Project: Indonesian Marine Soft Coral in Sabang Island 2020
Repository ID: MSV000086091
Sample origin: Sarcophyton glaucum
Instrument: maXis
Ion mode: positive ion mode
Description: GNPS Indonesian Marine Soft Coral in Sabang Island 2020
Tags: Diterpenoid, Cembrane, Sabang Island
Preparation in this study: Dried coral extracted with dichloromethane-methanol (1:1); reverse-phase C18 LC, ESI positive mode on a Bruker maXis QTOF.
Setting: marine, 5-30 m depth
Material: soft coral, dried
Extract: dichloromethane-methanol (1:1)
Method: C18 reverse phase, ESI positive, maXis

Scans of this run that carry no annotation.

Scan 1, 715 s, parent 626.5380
above 60% of base peak: 626.5344
25-60%: 606.6213 623.0313
5-25%: 311.2116 370.2855 428.3672 541.0014 607.6200 624.0302 624.5179 624.6370
below 5%: 84.9998 257.2339 271.2502 297.1230 306.3058 342.3054 625.0327

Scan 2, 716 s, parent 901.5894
above 60% of base peak: 591.2606
25-60%: 592.2645 623.2875 901.5900
5-25%: 531.2400 559.2328 563.2633 564.2664 593.2697 622.2800 624.2908 869.5640 870.5651
below 5%: 532.2425 625.2941

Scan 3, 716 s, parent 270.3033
above 60% of base peak: 270.3040
25-60%: 186.2043
5-25%: 184.1858 226.2375 227.2409
below 5%: 100.0886 102.0988 147.0634 147.0944 172.0685 187.2054 230.1273 268.2471

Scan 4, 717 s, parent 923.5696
above 60% of base peak: 645.2692 923.5721
25-60%: 537.2263 613.2413 625.2225 646.2754
5-25%: 538.2285 581.2169 614.2482 626.2219 627.2206 641.2919 643.2332 644.2294 919.5921 920.5918 921.7034
below 5%: 647.2891

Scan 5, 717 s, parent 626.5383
above 60% of base peak: 626.5390
25-60%: 606.6190 623.0339
5-25%: 84.9999 109.0796 428.3706 541.0001 624.0341 624.5198 624.6212
below 5%: 99.0197 306.3009 311.2085 356.3463 369.3482 607.6252 623.5498 624.3724

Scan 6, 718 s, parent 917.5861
above 60% of base peak: 639.2820 917.5855
25-60%: 579.2625 640.2841 885.5610
5-25%: 521.2528 537.2218 552.2704 565.2451 580.2682 607.2551 621.2715 625.2255 638.2747 641.2894 645.2704 799.5565 886.5622

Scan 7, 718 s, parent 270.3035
above 60% of base peak: 270.3032
25-60%: 186.2039
5-25%: 226.2384
below 5%: 83.0572 85.0779 158.1685 184.1879 187.2047 204.0452 226.1985 254.2360 268.2514

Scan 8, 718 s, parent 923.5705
above 60% of base peak: 645.2695 923.5696
25-60%: 537.2265 613.2417 625.2256 646.2703
5-25%: 538.2286 581.2711 614.2495 626.2313 627.2185 643.2300 644.2334 647.2751 903.5332 919.6003 921.5386 921.7098

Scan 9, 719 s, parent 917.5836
above 60% of base peak: 639.2818 917.5840
25-60%: 579.2603 580.2643 607.2571 640.2869 885.5561
5-25%: 537.2208 552.2728 565.2432 608.2633 625.2162 626.2220 641.2861 643.2301 645.2682 799.5536 886.5574

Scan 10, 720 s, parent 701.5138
above 60% of base peak: 293.1250 701.5135
5-25%: 294.1277

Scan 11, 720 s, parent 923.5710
above 60% of base peak: 645.2686 923.5720
25-60%: 537.2250 613.2380 625.2224 646.2706
5-25%: 538.2285 539.2318 614.2451 626.2275 627.2236 628.2221 643.2314 644.2327 647.2690 903.5253 919.5951 921.5330

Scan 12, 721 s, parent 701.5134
above 60% of base peak: 293.1248 701.5120
5-25%: 294.1294

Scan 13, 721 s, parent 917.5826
above 60% of base peak: 639.2822 917.5836
25-60%: 579.2590 625.2225 640.2859 885.5577
5-25%: 552.2744 565.2429 580.2629 607.2548 608.2571 626.2252 641.2864 643.2346 645.2703 799.5513 886.5604 887.5600

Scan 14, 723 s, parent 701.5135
above 60% of base peak: 293.1249 701.5128
5-25%: 294.1288

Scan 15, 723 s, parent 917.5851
above 60% of base peak: 639.2822 917.5814
25-60%: 579.2598 607.2534 625.2198 640.2857 885.5562
5-25%: 521.2508 552.2676 553.2707 565.2448 580.2672 581.2661 608.2610 626.2286 643.2303 645.2610 886.5577

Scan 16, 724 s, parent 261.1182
above 60% of base peak: 261.1180
5-25%: 95.0565 105.0440 107.0589 109.0807 206.1021
below 5%: 81.0426 93.0452 119.0597 134.0757 135.0954 233.8835

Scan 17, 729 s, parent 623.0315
above 60% of base peak: 540.0044 623.0314
25-60%: 477.9859 558.0135
5-25%: 289.9311 331.9426 351.9528 393.9624 413.9722 415.9655 455.9819 457.9789 475.9923 541.0094 606.6214
below 5%: 269.9234 353.9445

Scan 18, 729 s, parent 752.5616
above 60% of base peak: 361.2656
25-60%: 392.2844
5-25%: 107.0597 133.0775 203.1621 294.3041 307.2892 321.3062 349.1900 362.2679 363.2705 393.2892 611.5367 709.5183 752.5579
below 5%: 105.0444 119.0612 269.2147

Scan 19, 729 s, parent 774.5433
above 60% of base peak: 163.9882 184.0557 731.5006 774.5420
25-60%: 633.5220 732.5039
5-25%: 109.0752 120.9419 145.9749 307.2899 445.2634 463.2183 464.2209 611.5397 634.5248 733.5074 771.6252 772.5770

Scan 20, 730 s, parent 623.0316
above 60% of base peak: 540.0047 623.0318
25-60%: 477.9853
5-25%: 289.9311 331.9431 351.9522 393.9638 413.9743 415.9620 455.9828 475.9906 541.0076 558.0144
below 5%: 291.9297 353.9469 457.9748 606.6212

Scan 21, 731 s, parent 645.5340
above 60% of base peak: 264.2558 502.4948 520.5059
25-60%: 280.2519 503.4987 521.5096
5-25%: 135.0937 256.2502 262.2383 265.2591 281.2557 500.4789 501.4836 504.4989 518.4912 522.5143 627.5226
below 5%: 519.4940

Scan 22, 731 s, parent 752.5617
above 60% of base peak: 361.2656
25-60%: 392.2856
5-25%: 133.0777 203.1635 294.3042 307.2903 321.3078 362.2691 611.5378 687.4821 689.4999 752.5614
below 5%: 135.0943 147.0947 269.2140 393.2881 612.5458 709.5162

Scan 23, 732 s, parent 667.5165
above 60% of base peak: 147.9919 542.4891 560.5007 667.5159
25-60%: 543.4935 561.5038
5-25%: 129.9797 226.9356 540.4736 544.4963 558.4846 665.4987
below 5%: 101.9444 158.9431 541.4762 559.4874 562.5082

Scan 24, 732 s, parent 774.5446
above 60% of base peak: 184.0554 226.9371 731.5041 774.5451
25-60%: 163.9887 633.5219 732.5057
5-25%: 120.9422 145.9770 158.9442 307.2899 362.9191 430.9088 463.2166 611.5409 634.5251 733.5063 772.5762

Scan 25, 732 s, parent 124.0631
above 60% of base peak: 124.0628
25-60%: 83.0316
5-25%: 107.0344 122.0704
below 5%: 64.8961 66.0035 84.0336 93.0297 106.0392 108.0389 109.0502 120.0539 121.0603

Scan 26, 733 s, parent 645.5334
above 60% of base peak: 264.2557 502.4953 520.5067
25-60%: 280.2526 503.4982 521.5103
5-25%: 256.2509 262.2391 265.2587 281.2577 500.4789 501.4838 504.5043 518.4898 519.4963 522.5151
below 5%: 627.5231

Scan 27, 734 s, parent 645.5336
above 60% of base peak: 264.2560 502.4954 520.5065
25-60%: 280.2521 503.4996 521.5091
5-25%: 256.2506 262.2397 265.2594 281.2563 500.4800 501.4830 504.5008 518.4905 519.4926 522.5144
below 5%: 627.5216

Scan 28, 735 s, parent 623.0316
above 60% of base peak: 540.0038 623.0314
5-25%: 331.9460 393.9654 413.9716 415.9667 455.9834 475.9905 477.9852 541.0059 558.0150
below 5%: 289.9321 351.9514 457.9810 478.9831

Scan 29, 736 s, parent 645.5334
above 60% of base peak: 264.2560 502.4949 520.5057
25-60%: 280.2518 503.4983 521.5098
5-25%: 262.2392 265.2589 281.2573 500.4799 501.4845 504.5044 518.4892 519.4940 522.5152
below 5%: 121.0780 256.2496 263.2442

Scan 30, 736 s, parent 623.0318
above 60% of base peak: 540.0045 623.0315
25-60%: 477.9854 558.0162
5-25%: 331.9442 351.9532 393.9643 413.9706 415.9672 455.9836 457.9784 475.9898 541.0090
below 5%: 269.9238 289.9312 290.9165 353.9466 478.9848

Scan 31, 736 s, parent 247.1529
above 60% of base peak: 124.0630
25-60%: 148.0655
5-25%: 107.0356 125.0648 135.9477 165.0938

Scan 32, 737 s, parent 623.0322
above 60% of base peak: 540.0042 623.0317
25-60%: 477.9856 558.0150
5-25%: 289.9317 331.9463 351.9531 393.9641 413.9706 415.9665 455.9841 457.9785 475.9898 541.0058
below 5%: 269.9240 290.9168 333.9385 395.9607

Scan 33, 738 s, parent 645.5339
above 60% of base peak: 264.2566 502.4968 520.5059
25-60%: 280.2508 500.4785 503.4979 521.5081
5-25%: 135.0955 262.2399 265.2606 281.2539 327.2214 501.4860 518.4911 519.4908 522.5107 627.5250 644.0060

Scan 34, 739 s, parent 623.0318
above 60% of base peak: 540.0042 623.0317
25-60%: 477.9858 558.0157
5-25%: 331.9450 351.9511 393.9649 413.9717 415.9674 455.9835 475.9907 541.0073
below 5%: 289.9331 333.9392 457.9793 478.9857

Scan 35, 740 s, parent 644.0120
above 60% of base peak: 264.2563 502.4962 520.5067
25-60%: 262.2404 280.2542 500.4775 503.4974 518.4903 521.5067 644.0120
5-25%: 214.9035 232.9153 265.2594 327.2191 341.2033 501.4851 519.4915 522.5196

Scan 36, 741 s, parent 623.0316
above 60% of base peak: 540.0044 623.0319
25-60%: 477.9861 558.0161
5-25%: 289.9330 331.9448 351.9507 393.9644 413.9723 415.9671 455.9832 457.9798 475.9904 541.0079
below 5%: 269.9251 353.9492 373.9562 478.9833

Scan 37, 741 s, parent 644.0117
above 60% of base peak: 264.2563 502.4962 520.5063
25-60%: 280.2517 327.2225 521.5096 644.0173
5-25%: 214.9014 232.9146 250.9238 262.2402 325.2046 339.1831 341.2014 500.4810 503.4988 518.4958 519.4911

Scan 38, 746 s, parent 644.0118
above 60% of base peak: 644.0117
25-60%: 327.2196
5-25%: 230.8739 248.8867 250.9277 264.2586 266.8998 280.2469 325.2068 339.1843 340.1875 341.1991 502.4937 520.5056 602.0307
below 5%: 144.9683 328.2220 342.1991

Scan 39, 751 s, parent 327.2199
above 60% of base peak: 190.8548 226.8787
25-60%: 172.8428 208.8663 246.8491 264.8600 282.8723
5-25%: 188.8567 200.8533 201.8494 202.8557 207.8723 218.8508 224.8843 236.8652 238.8802 254.8742 327.2201

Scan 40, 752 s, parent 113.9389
above 60% of base peak: 72.9066
25-60%: 90.9212
5-25%: 70.9147 88.9275 100.9297
